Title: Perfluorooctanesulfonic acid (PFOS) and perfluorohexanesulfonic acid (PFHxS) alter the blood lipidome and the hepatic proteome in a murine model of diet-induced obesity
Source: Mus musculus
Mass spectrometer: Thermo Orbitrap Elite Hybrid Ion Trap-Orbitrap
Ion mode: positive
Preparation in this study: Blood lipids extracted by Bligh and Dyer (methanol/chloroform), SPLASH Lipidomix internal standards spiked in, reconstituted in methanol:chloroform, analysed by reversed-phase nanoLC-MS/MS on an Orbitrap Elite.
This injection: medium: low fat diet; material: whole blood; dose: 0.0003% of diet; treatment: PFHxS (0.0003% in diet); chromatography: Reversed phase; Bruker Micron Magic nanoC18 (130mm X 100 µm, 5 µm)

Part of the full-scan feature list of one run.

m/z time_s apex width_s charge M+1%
835.500 2070 1.7e3 119 - -
409.271 2070 1.6e3 93 - -
463.266 2070 1.6e3 143 - -
413.230 2070 1.6e3 124 - -
550.312 2070 1.4e3 82 - -
375.047 2070 1.3e3 62 - -
393.084 2070 1.1e3 17 - -
428.197 2070 1.1e3 20 - -
489.106 2071 5.1e3 143 - -
697.359 2071 1.9e3 105 - -
404.249 2071 1.6e3 120 - -
575.103 2072 6.5e3 85 - -
417.282 2072 5.8e3 20 1 21
576.328 2072 2.4e3 128 - -
577.101 2072 2.2e3 85 - -
609.307 2072 1.7e3 71 - -
615.369 2072 1.5e3 138 - -
453.209 2072 1.4e3 139 - -
385.272 2072 1.4e3 96 - -
503.084 2072 1.0e3 36 - -
444.280 2072 1.0e3 84 - -
653.333 2074 2.0e3 125 - -
371.163 2074 2.0e3 91 - -
427.163 2074 1.4e3 7 - -
681.439 2074 9.3e2 6 - -
373.256 2075 3.3e3 24 - -
703.421 2075 3.0e3 105 - -
786.518 2075 2.1e3 94 - -
362.238 2075 1.8e3 153 - -
423.148 2075 1.3e3 98 - -
350.987 2075 1.1e3 31 - -
469.240 2075 1.1e3 21 - -
369.188 2077 6.1e3 11 - -
427.266 2077 3.9e3 16 - -
501.086 2077 3.1e3 44 - -
747.447 2077 2.7e3 120 1 36
401.266 2077 2.7e3 143 - -
368.103 2077 2.5e3 16 - -
577.353 2077 2.3e3 23 - -
365.266 2077 1.2e3 124 - -
